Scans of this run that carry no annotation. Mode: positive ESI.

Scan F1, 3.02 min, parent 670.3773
670.382 100
668.355 11
667.363 14
619.316 8
587.273 8
521.644 9
518.312 8
492.296 7
415.258 10
370.126 8
369.224 8
369.189 8
356.104 7
353.149 8
330.107 9
324.148 9
293.174 7
279.158 9
222.121 9
221.113 14
210.122 8
195.098 14
185.132 8
177.088 35
163.076 32
151.029 10
133.080 11
133.063 8

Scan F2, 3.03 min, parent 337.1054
337.105 100
335.181 10
332.207 1
330.085 1
321.202 1
319.198 1
319.120 1
317.152 1
300.123 1
293.100 1
290.112 1
285.057 1
276.055 1
271.087 1
270.099 1
254.861 1
243.082 1
236.084 1
214.105 1
207.091 1
191.069 1
187.111 1
170.054 1
169.055 1
153.086 1
145.098 1
143.076 1
110.093 1

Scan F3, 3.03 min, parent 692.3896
692.387 100
689.371 5
688.312 6
660.730 6
647.408 5
622.907 7
595.826 5
594.097 7
575.811 6
497.315 5
429.247 6
401.266 5
379.211 11
377.159 5
375.171 5
365.203 6
352.201 5
351.218 11
350.190 5
338.101 7
337.084 5
332.197 12
209.118 6
191.107 5
184.069 4
166.088 11
165.087 6
89.054 6

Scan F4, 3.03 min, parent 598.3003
598.302 99
596.346 23
595.344 86
595.278 11
579.259 11
558.036 10
485.204 11
455.254 12
356.121 14
355.181 15
353.200 16
337.108 30
331.177 15
307.175 16
283.115 12
283.085 14
281.136 14
267.146 29
232.144 10
189.109 10
184.072 100
181.045 15
156.059 11
139.034 11
133.049 17
121.021 15
107.047 31
79.051 10

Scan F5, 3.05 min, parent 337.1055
337.105 100
335.184 8
319.171 1
318.181 1
318.135 1
309.166 1
300.062 1
291.116 1
287.108 1
284.104 1
281.115 1
266.055 1
263.125 1
231.061 1
224.065 1
222.102 1
205.062 1
197.047 1
192.107 1
190.068 1
176.112 1
167.098 1
143.101 1
141.087 1
133.098 1
115.047 1
107.081 2
99.074 1

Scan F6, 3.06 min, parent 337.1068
337.105 100
335.185 11
335.149 2
335.107 1
299.202 1
265.151 1
261.867 1
248.131 1
223.137 1
158.997 1

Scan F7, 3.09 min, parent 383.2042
381.220 68
381.193 100
363.179 14
347.185 20
335.728 16
326.122 15
323.099 13
297.095 11
282.950 11
275.074 11
265.944 10
257.091 11
253.051 16
247.118 15
223.094 14
205.119 11
205.043 10
200.112 12
195.095 18
167.058 11
164.079 13
149.053 10
143.106 10
137.091 11
124.042 12
123.037 62
111.004 11
97.057 13

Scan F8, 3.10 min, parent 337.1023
337.105 100
335.180 13
306.155 1
305.134 1
291.830 1
289.135 1
265.137 1
262.122 1
262.066 1
261.119 1
257.068 1
249.128 1
245.071 1
221.078 1
218.078 1
205.155 1
205.092 1
191.111 1
191.070 1
190.111 1
173.075 1
171.123 1
167.018 1
165.081 2
153.089 1
141.087 1
133.058 1
123.080 1

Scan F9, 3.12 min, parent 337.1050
337.105 100
335.229 3
335.182 17
335.145 7
332.252 1
320.237 1
318.158 1
317.175 1
313.070 1
308.048 1
288.097 1
283.112 1
281.048 1
266.108 1
265.148 1
264.213 1
257.040 1
251.054 1
243.888 1
243.768 1
222.150 1
214.092 1
191.066 1
173.042 1
138.051 1
135.009 1
123.038 1
120.004 1

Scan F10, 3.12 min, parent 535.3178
533.299 100
533.235 51
499.298 23
449.991 16
443.322 26
422.734 19
405.250 18
379.464 16
339.099 31
325.165 19
311.189 17
309.159 16
307.148 28
305.078 17
295.185 22
291.188 21
283.169 21
249.106 34
241.089 20
235.811 19
233.071 18
231.127 22
225.116 23
188.100 19
188.084 18
177.109 33
149.134 16
111.067 19

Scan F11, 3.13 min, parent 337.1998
337.198 100
335.259 1
335.183 26
323.193 1
319.152 3
317.173 1
312.073 2
297.125 1
283.085 2
267.092 1
264.021 2
262.996 2
261.132 2
257.983 2
245.111 2
243.104 1
234.084 2
232.154 2
231.120 2
230.154 1
223.093 2
209.046 2
198.054 2
193.103 2
167.068 2
166.073 2
137.088 2
137.063 2

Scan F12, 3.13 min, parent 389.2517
389.251 100
387.240 14
387.167 7
357.127 6
351.182 6
346.264 9
341.147 6
335.171 6
331.156 9
327.225 6
306.063 5
292.102 6
281.169 5
279.145 5
272.136 5
269.108 6
251.199 5
249.110 9
242.031 6
222.162 9
221.092 6
207.129 5
190.132 5
175.092 5
153.087 7
127.071 5
115.083 6
83.083 6

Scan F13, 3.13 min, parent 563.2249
561.307 11
561.255 16
545.290 10
535.240 7
405.737 7
365.133 12
341.011 11
339.113 12
338.106 15
337.203 15
337.102 100
305.137 10
294.117 7
279.124 10
251.124 11
249.147 17
249.110 13
239.157 7
239.084 7
221.137 7
178.052 8
177.111 8
173.055 7
164.107 8
155.103 7
145.031 7
144.071 7
137.057 7

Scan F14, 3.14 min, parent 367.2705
365.193 58
365.137 100
351.129 4
349.199 7
349.162 6
349.058 5
348.190 6
347.224 4
336.090 4
305.136 4
299.137 6
271.040 4
263.132 4
249.145 8
242.103 4
225.110 17
217.067 4
211.132 6
210.027 5
208.812 4
187.140 4
172.134 4
143.093 4
139.112 4
135.112 4
127.072 4
123.046 6
91.048 4

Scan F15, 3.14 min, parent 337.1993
337.198 100
335.215 3
335.182 22
335.136 4
331.145 1
319.188 2
301.137 1
280.046 1
277.173 1
270.079 1
264.075 1
258.903 1
241.119 2
235.170 1
229.117 2
228.083 1
222.128 1
209.078 2
207.099 1
204.081 1
195.055 1
181.083 2
157.045 1
153.082 2
149.060 1
148.984 1
141.084 1
95.085 2

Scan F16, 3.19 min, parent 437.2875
437.286 100
435.327 4
435.235 99
435.172 9
434.210 5
428.055 4
419.275 5
417.227 4
407.161 4
401.213 5
395.136 4
390.168 4
375.250 4
369.148 4
361.160 4
356.083 4
350.190 4
327.132 4
319.154 5
249.156 8
245.134 3
231.142 4
223.168 3
195.116 3
183.050 4
177.067 3
162.050 4
99.048 3

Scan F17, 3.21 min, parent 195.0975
195.098 100
186.086 6
185.100 6
185.074 5
179.066 8
177.125 4
177.094 4
172.045 10
160.118 5
151.071 5
149.007 6
139.039 4
137.131 6
135.043 4
121.097 6
121.061 5
101.928 4
99.041 4
91.048 5
81.065 5

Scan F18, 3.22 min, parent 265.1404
265.142 100
263.158 8
263.125 12
261.101 7
251.090 7
247.115 7
246.108 13
242.899 8
229.995 7
226.103 11
220.171 7
213.037 8
212.146 7
204.133 7
191.071 8
189.088 7
182.972 8
181.012 7
178.061 8
173.118 7
159.127 11
159.064 6
155.110 9
143.056 10
138.981 12
125.096 10
123.038 8
93.071 11

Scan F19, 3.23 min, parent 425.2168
423.267 100
423.232 93
423.206 74
423.160 40
417.099 19
409.109 17
407.269 16
363.220 22
349.224 23
337.196 21
328.046 16
325.164 15
321.195 19
307.088 15
285.007 25
265.138 27
255.093 27
251.013 19
245.029 15
227.132 16
183.096 21
168.068 15
159.076 16
139.075 26
137.054 17
135.084 25
123.039 41
96.087 15

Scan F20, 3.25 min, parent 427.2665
427.270 100
425.658 8
425.281 16
425.243 18
425.205 29
373.220 8
351.213 15
343.985 11
313.155 15
273.127 11
256.018 8
231.054 8
229.125 9
225.114 8
215.096 13
209.108 13
197.118 8
196.098 8
183.116 8
181.990 8
178.091 9
177.109 11
167.111 13
166.131 8
156.013 12
143.104 8
129.054 10
125.094 18

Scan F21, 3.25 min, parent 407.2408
407.245 100
405.222 52
405.189 83
405.096 8
401.661 9
391.213 8
389.219 18
373.224 18
364.083 11
347.223 8
347.186 8
340.076 8
303.067 13
302.672 8
297.155 10
295.169 9
289.136 10
283.086 12
249.149 10
248.106 15
227.098 7
225.066 8
205.128 12
178.999 8
171.083 8
149.090 15
119.077 7
85.059 10

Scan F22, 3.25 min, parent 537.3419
535.294 100
535.228 8
534.277 6
514.680 6
488.997 9
437.244 7
419.237 6
419.197 7
413.680 6
407.245 8
395.207 6
369.023 6
344.135 6
324.171 6
323.176 6
321.169 8
314.136 6
292.135 7
277.183 6
273.114 6
265.055 9
249.117 6
241.066 6
224.114 9
195.093 6
192.146 6
183.123 6
163.116 5

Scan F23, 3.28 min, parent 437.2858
437.284 100
435.267 58
435.237 86
421.064 4
419.284 7
418.244 4
389.163 4
377.233 4
359.253 4
358.133 4
321.161 7
285.063 5
283.040 5
277.181 4
273.148 4
272.117 4
271.935 6
267.122 5
249.064 6
222.957 5
197.132 5
183.100 4
163.065 4
153.048 5
123.076 8
123.037 7
99.050 4
93.065 4

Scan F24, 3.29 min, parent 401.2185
401.214 93
399.227 21
399.199 15
399.074 22
377.998 11
377.015 11
369.134 10
369.031 13
368.005 10
366.995 10
327.233 10
316.984 12
289.987 13
282.090 10
227.123 15
215.058 11
193.084 35
189.112 29
171.098 16
163.078 25
151.078 11
150.061 30
149.058 100
145.036 12
139.072 12
110.062 10
105.029 11
83.081 11

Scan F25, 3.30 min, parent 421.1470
421.148 100
419.241 13
419.117 1
402.231 2
401.220 6
384.208 2
383.210 3
379.212 1
374.268 1
347.142 1
334.673 1
313.135 1
265.185 1
262.111 1
261.109 3
247.150 1
245.141 7
234.123 1
232.126 1
231.122 11
227.126 7
214.114 1
213.114 1
190.112 1
189.108 1
185.112 1
171.098 2
157.081 1

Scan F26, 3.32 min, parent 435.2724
435.270 100
433.255 20
433.217 25
433.183 5
419.275 3
419.244 2
419.209 2
417.257 3
401.219 4
377.194 3
376.710 2
375.184 2
321.151 3
319.151 3
317.187 4
311.095 2
297.147 4
279.166 2
261.009 3
245.138 4
237.110 3
233.082 3
227.128 4
198.883 2
171.031 3
153.086 2
147.117 4
95.048 2

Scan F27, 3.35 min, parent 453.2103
453.210 50
451.272 100
451.211 11
451.153 5
450.291 8
450.261 7
435.187 7
393.281 5
393.223 7
377.196 9
375.226 5
348.652 5
337.165 4
336.188 6
335.184 19
326.110 4
314.169 5
309.164 12
291.158 6
285.022 4
278.145 9
267.133 5
265.136 6
251.121 7
222.088 5
217.086 7
155.101 6
141.082 5

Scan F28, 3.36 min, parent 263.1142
263.117 26
261.108 100
261.061 3
105.027 4

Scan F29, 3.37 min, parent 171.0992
171.099 100
153.078 8
138.060 4
136.077 5
135.079 7
130.002 6
127.076 5
125.091 17
115.034 10
112.081 3
111.080 4
111.040 23
110.093 4
109.103 4
107.081 47
102.858 4
102.020 3
101.019 66
99.039 39
97.097 5
97.025 5
93.065 6
93.029 16
91.051 4
85.060 14
83.046 11
81.062 3
79.049 10

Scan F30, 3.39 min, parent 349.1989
349.199 100
347.149 29
347.102 2
331.146 2
322.857 2
321.087 3
313.200 2
295.229 6
291.160 3
277.122 4
271.149 2
266.125 2
265.128 3
247.087 2
245.076 2
242.069 2
229.130 2
224.105 2
223.056 2
203.157 2
201.014 2
192.091 2
181.125 2
174.118 3
173.099 2
155.103 2
139.073 2
99.073 4

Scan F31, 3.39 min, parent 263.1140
263.115 23
261.108 100
105.029 3

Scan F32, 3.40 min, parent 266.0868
255.028 9
254.015 28
253.012 100
251.023 10
249.148 14
241.079 11
234.997 9
229.985 7
222.154 7
212.982 26
207.139 8
207.029 11
206.032 7
200.986 9
196.961 9
195.950 6
194.972 8
193.963 7
187.109 7
176.979 6
171.096 7
165.974 9
163.074 35
117.092 8
106.035 11
105.030 47
105.000 8
83.046 9

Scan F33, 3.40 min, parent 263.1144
263.115 24
261.109 100
105.030 2

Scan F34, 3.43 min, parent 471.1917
471.190 26
469.254 12
468.317 10
468.259 18
455.229 11
393.078 8
373.168 9
358.209 8
301.088 10
283.027 7
280.143 9
277.057 8
262.118 9
261.110 100
259.936 7
245.138 12
233.126 8
233.078 30
204.091 8
192.100 7
189.124 7
187.112 9
179.067 8
177.126 14
169.126 12
121.062 7
107.087 8
93.071 9

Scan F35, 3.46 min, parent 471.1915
471.189 100
469.338 9
469.278 7
468.265 12
455.235 8
453.248 13
433.305 11
319.100 9
301.095 10
289.127 10
283.147 7
281.138 7
274.032 7
269.154 7
263.084 14
262.113 13
261.109 38
259.096 52
245.074 11
243.133 9
235.132 7
233.111 8
233.078 22
228.164 7
227.124 20
207.097 16
139.106 7
123.036 7

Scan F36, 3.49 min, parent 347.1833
347.186 100
329.211 11
328.246 6
327.196 6
313.053 7
311.225 10
310.294 9
307.043 9
306.053 7
293.262 6
288.146 7
280.039 7
257.166 7
247.088 10
235.206 8
229.124 6
215.070 5
209.068 9
194.096 7
177.049 6
165.072 6
164.072 6
161.098 8
157.097 7
155.080 7
151.076 6
125.059 6
99.074 6

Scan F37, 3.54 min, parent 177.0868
177.087 100
169.016 4
158.041 7
149.011 11
139.048 6
138.093 5

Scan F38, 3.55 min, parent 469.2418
469.241 100
467.263 25
467.223 33
466.247 9
463.149 9
453.251 8
451.328 9
450.287 8
385.196 9
351.177 9
319.197 9
311.146 11
305.208 8
288.113 8
284.332 11
264.115 11
261.107 16
259.092 11
253.220 8
251.128 9
243.118 13
233.077 9
155.104 9
143.068 9
138.064 12
133.097 14
125.094 16
123.082 11

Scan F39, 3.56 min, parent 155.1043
155.107 33
140.038 5
137.093 27
119.084 5
113.959 5
109.096 100
99.038 7
95.080 10
95.044 2
91.048 3

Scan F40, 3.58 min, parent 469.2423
469.238 100
467.269 30
467.160 16
466.253 22
453.242 9
341.142 8
335.181 9
333.276 8
319.105 9
290.115 9
279.157 14
275.184 8
269.133 7
267.146 9
265.062 10
261.106 20
260.097 8
243.123 13
243.089 12
233.120 12
223.161 7
208.161 8
179.048 8
169.080 7
147.120 7
143.105 12
139.072 9
126.096 8

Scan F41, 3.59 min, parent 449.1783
449.178 100
447.266 12
447.237 8
430.242 2
429.249 9
411.236 9
403.212 2
393.121 2
389.190 2
359.254 2
351.216 4
335.189 2
333.103 3
331.988 2
318.080 2
309.172 2
282.140 2
259.152 5
245.139 2
241.140 7
227.130 6
199.972 2
199.147 2
193.124 3
189.092 2
165.092 2
134.066 2
133.062 4

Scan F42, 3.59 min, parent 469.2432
469.245 100
467.251 21
466.245 11
466.219 7
452.250 4
449.255 8
441.674 4
433.258 11
425.253 5
415.285 5
409.214 6
401.123 5
327.679 5
309.676 4
300.217 5
297.012 4
293.220 5
272.125 5
265.141 6
241.157 6
238.096 5
209.110 4
186.124 5
153.052 5
150.091 5
136.081 5
121.100 5
81.065 5

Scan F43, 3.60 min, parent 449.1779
449.179 100
447.267 6
447.236 5
447.179 1
433.264 2
430.252 1
429.246 4
413.240 1
411.246 1
391.215 1
351.211 5
333.091 6
323.121 1
304.145 1
278.980 1
259.156 1
249.147 1
245.137 2
241.140 4
233.112 1
228.127 1
227.130 3
209.143 1
193.124 1
151.071 2
133.063 2
131.091 1
111.113 1

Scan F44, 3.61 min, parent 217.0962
213.017 32
207.055 44
204.047 100
203.090 46
198.147 40
195.054 98
186.054 70
185.094 82
161.030 32
159.113 42
154.995 68
151.933 38
149.055 48
115.072 36
105.028 44

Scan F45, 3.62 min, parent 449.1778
449.179 100
447.268 11
429.241 3
403.244 4
370.850 3
361.038 3
351.216 3
349.217 3
341.143 3
333.102 4
331.180 3
311.092 3
281.101 5
263.181 3
249.144 3
229.071 6
227.126 3
205.080 4
203.108 3
195.105 3
194.087 5
193.120 8
189.077 3
185.060 3
149.056 14
149.021 11
115.053 3
89.056 3

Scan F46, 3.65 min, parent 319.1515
319.150 100
317.218 9
317.175 7
317.151 4
310.686 5
309.163 6
301.213 3
279.057 4
264.110 4
260.117 3
256.127 3
249.116 3
246.082 6
245.114 4
221.111 6
220.087 5
215.023 4
207.070 5
197.110 7
179.107 4
173.053 5
167.105 5
166.089 7
153.125 4
143.033 4
123.036 3
99.079 4
96.084 4

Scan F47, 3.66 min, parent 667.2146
665.416 4
665.381 3
665.340 3
665.291 3
665.221 4
622.025 2
463.499 2
462.198 2
383.687 2
354.101 20
354.054 2
353.100 100
351.177 3
340.114 3
338.106 5
337.105 35
335.211 3

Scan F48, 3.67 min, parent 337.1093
337.105 100
335.254 1
335.220 4
335.187 1
329.205 1
321.153 1
320.158 1
318.193 1
311.909 1
311.064 1
307.946 1
305.114 1
301.191 1
259.171 1
259.138 1
245.076 1
198.090 1
189.095 1
185.009 1
182.110 1
175.113 1
172.095 1
151.108 2
136.078 1
128.979 1
123.113 1
109.074 1
99.038 1

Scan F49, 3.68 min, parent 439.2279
439.229 100
437.278 35
437.254 22
437.163 10
436.275 17
420.262 6
419.273 6
419.212 5
362.087 5
343.185 5
306.216 4
294.111 18
283.239 5
282.170 5
279.099 5
275.050 4
273.182 6
262.145 8
245.039 8
237.108 4
221.069 6
219.129 6
214.095 5
199.112 5
167.072 5
141.088 5
135.111 4
127.111 6

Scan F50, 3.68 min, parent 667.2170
665.448 17
665.366 20
549.265 7
549.225 10
465.133 7
437.228 7
399.195 7
391.173 7
371.125 11
363.240 8
354.182 8
354.103 32
353.099 100
338.110 29
337.103 72
336.656 10
333.151 9
329.214 8
316.070 8
277.110 12
251.120 11
229.123 9
227.081 8
219.072 7
214.130 8
159.117 8
133.100 7
123.032 8

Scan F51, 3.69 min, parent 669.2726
669.273 100
667.415 4
667.331 13
666.265 3
665.384 3
621.348 3
610.251 10
609.323 3
609.257 24
549.227 3
508.204 3
489.208 9
483.232 4
454.248 4
429.253 4
413.221 4
353.194 5
353.102 13
345.204 5
337.102 15
337.069 4
325.189 3
313.072 3
266.148 3
247.141 3
227.139 5
185.141 4
166.060 3

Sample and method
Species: Homo sapiens
MS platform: maXis
Sample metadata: clinical group: healthy; material: skin
Title: DrugMetabolism
Repository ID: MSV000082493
